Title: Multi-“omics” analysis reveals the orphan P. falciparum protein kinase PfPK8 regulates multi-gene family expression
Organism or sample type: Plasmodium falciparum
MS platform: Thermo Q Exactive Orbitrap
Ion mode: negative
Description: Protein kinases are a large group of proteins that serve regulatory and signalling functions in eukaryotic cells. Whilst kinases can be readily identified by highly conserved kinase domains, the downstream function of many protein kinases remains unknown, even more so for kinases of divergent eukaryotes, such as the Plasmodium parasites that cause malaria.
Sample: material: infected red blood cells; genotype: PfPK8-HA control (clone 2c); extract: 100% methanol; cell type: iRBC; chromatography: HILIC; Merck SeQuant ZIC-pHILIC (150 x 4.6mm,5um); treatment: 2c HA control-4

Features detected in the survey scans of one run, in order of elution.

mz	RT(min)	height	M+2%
138.875	12.34	9.1e4	-
298.116	12.34	9.0e4	-
243.135	12.34	8.1e4	-
135.945	12.34	6.7e4	-
331.149	12.34	6.6e4	-
286.188	12.34	6.5e4	-
192.088	12.34	5.2e4	-
180.043	12.34	4.6e4	-
96.976	12.36	3.5e5	-
318.077	12.36	2.6e5	-
186.019	12.36	2.4e5	-
161.046	12.36	1.2e5	-
597.386	12.36	1.1e5	-
487.380	12.36	5.9e4	-
273.100	12.36	5.0e4	-
940.644	12.36	4.7e4	-
303.084	12.37	1.4e5	-
304.999	12.37	7.9e4	-
406.210	12.37	6.5e4	-
223.992	12.37	6.5e4	-
337.109	12.37	6.0e4	-
177.040	12.37	5.3e4	-
160.062	12.37	5.0e4	-
426.163	12.39	2.9e5	-
180.060	12.39	1.5e5	-
717.476	12.39	1.5e5	-
242.140	12.39	1.0e5	-
221.994	12.39	9.4e4	-
217.031	12.39	5.9e4	-
290.053	12.39	5.3e4	-
416.179	12.39	4.7e4	-
219.045	12.41	4.3e5	-
171.078	12.41	4.1e5	-
98.973	12.41	2.2e5	-
96.960	12.41	1.9e5	-
303.002	12.41	1.6e5	-
112.975	12.41	1.6e5	-
256.059	12.41	1.1e5	-
209.060	12.41	1.0e5	-
207.054	12.41	7.4e4	-
221.155	12.41	6.8e4	-
483.319	12.41	6.4e4	-
170.082	12.41	5.7e4	-
116.080	12.41	5.2e4	-
360.960	12.41	4.7e4	-
311.045	12.42	3.7e5	43
164.048	12.42	2.3e5	-
462.140	12.42	1.2e5	-
437.224	12.42	1.2e5	-
435.119	12.42	1.1e5	-
136.878	12.42	9.1e4	-
166.046	12.42	8.6e4	-
249.137	12.42	8.5e4	-
399.188	12.42	7.3e4	-
385.137	12.42	6.6e4	-
475.306	12.42	6.2e4	-
863.566	12.42	5.7e4	-
344.040	12.42	4.8e4	-
188.093	12.42	4.6e4	-
421.211	12.44	4.2e5	-
631.248	12.44	2.6e5	-
243.099	12.44	1.4e5	-
215.033	12.44	1.3e5	-
289.104	12.44	1.1e5	-
244.119	12.44	1.0e5	-
130.957	12.44	8.0e4	-
236.105	12.44	6.6e4	-
652.137	12.44	6.4e4	-
187.061	12.44	6.2e4	-
171.006	12.44	5.9e4	-
941.643	12.44	5.7e4	-
210.842	12.44	5.1e4	-
370.235	12.46	2.3e5	-
277.132	12.46	1.9e5	-
225.099	12.46	1.4e5	-
96.922	12.46	1.4e5	-
342.076	12.46	1.3e5	-
293.128	12.46	1.0e5	-
294.159	12.46	1.0e5	-
488.236	12.46	9.0e4	-
247.048	12.46	7.9e4	-
112.972	12.46	7.2e4	-
729.468	12.46	5.7e4	-
249.057	12.46	5.7e4	-
132.954	12.46	5.2e4	-
88.040	12.46	4.9e4	-
166.861	12.46	4.9e4	-
259.186	12.46	4.8e4	-
319.989	12.46	4.6e4	-
112.977	12.47	4.1e5	-
164.035	12.47	3.7e5	-
242.115	12.47	3.7e5	-
435.227	12.47	3.1e5	-
257.151	12.47	3.0e5	-
169.098	12.47	2.4e5	-
98.960	12.47	2.2e5	-
329.153	12.47	2.1e5	-
154.062	12.47	1.2e5	-
199.001	12.47	1.1e5	-
99.970	12.47	1.1e5	-
230.103	12.47	7.5e4	-
651.143	12.47	6.7e4	-
363.972	12.47	5.3e4	-
215.104	12.47	5.0e4	-
229.048	12.49	4.0e5	38
265.132	12.49	7.9e4	-
294.179	12.49	7.2e4	-
120.046	12.49	5.5e4	-
361.974	12.49	5.1e4	-
268.071	12.49	5.0e4	-
152.048	12.50	4.5e5	-
572.080	12.50	3.4e5	-
258.182	12.50	2.6e5	-
471.215	12.50	2.3e5	-
98.974	12.50	2.2e5	-
154.045	12.50	1.4e5	-
368.158	12.50	1.4e5	-
209.994	12.50	1.2e5	-
211.992	12.50	1.1e5	-
306.013	12.50	1.1e5	-
311.169	12.50	9.8e4	-
744.555	12.50	9.3e4	-
100.971	12.50	9.2e4	-
154.881	12.50	6.8e4	-
225.972	12.50	5.8e4	-
417.162	12.50	5.7e4	-
212.839	12.50	5.4e4	-
354.089	12.50	4.9e4	-
150.887	12.52	1.3e5	-
456.174	12.52	1.2e5	-
442.195	12.52	9.9e4	-
278.164	12.52	7.5e4	-
157.051	12.52	5.9e4	-
530.166	12.52	5.6e4	-
112.896	12.52	5.3e4	-
168.858	12.52	5.1e4	-
266.804	12.52	4.9e4	-
282.084	12.54	4.3e5	-
248.054	12.54	3.7e5	-
316.115	12.54	2.9e5	-
132.946	12.54	2.1e5	-
259.093	12.54	5.7e4	-
258.154	12.54	5.1e4	-
544.226	12.54	5.1e4	-
142.051	12.54	4.9e4	-
211.109	12.54	4.7e4	-
165.040	12.55	3.5e5	-
196.065	12.55	1.8e5	-
304.016	12.55	1.6e5	-
152.884	12.55	1.6e5	-
98.959	12.55	1.3e5	-
205.075	12.55	8.5e4	-
445.699	12.55	8.1e4	-
388.020	12.55	7.4e4	-
788.545	12.55	6.4e4	-
118.051	12.55	4.7e4	-
128.892	12.57	1.9e5	-
352.092	12.57	1.1e5	-
134.943	12.57	1.1e5	-
112.973	12.57	1.0e5	-
130.889	12.58	2.3e5	-
110.899	12.58	2.0e5	-
98.958	12.58	1.1e5	-
195.976	12.58	1.0e5	-
193.979	12.58	9.4e4	-
140.976	12.58	8.4e4	-
181.039	12.58	8.0e4	-
142.973	12.58	6.8e4	-
507.082	12.58	6.5e4	-
366.037	12.58	5.6e4	-
494.189	12.60	3.4e5	-
108.902	12.60	2.8e5	-
112.992	12.60	2.7e5	-
132.886	12.60	9.9e4	-
325.184	12.60	8.3e4	-
197.033	12.60	5.6e4	-
161.057	12.62	4.2e5	-
201.088	12.62	3.7e5	-
146.867	12.62	1.1e5	-
357.026	12.62	7.1e4	-
330.076	12.62	5.5e4	-
528.237	12.63	2.3e5	-
134.047	12.63	4.5e4	-
96.964	12.65	2.5e5	-
698.079	12.65	8.0e4	-
248.033	12.65	7.8e4	-
358.126	12.65	5.9e4	-
152.030	12.65	5.4e4	-
650.139	12.67	1.6e5	-
374.132	12.67	1.5e5	-
150.033	12.67	1.2e5	-
323.054	12.67	9.8e4	-
404.014	12.67	8.6e4	-
279.129	12.67	6.2e4	-
154.928	12.67	5.9e4	-
459.119	12.67	5.5e4	-
295.050	12.67	5.4e4	-
287.042	12.67	5.1e4	-
320.092	12.68	2.5e5	-
405.227	12.68	2.2e5	-
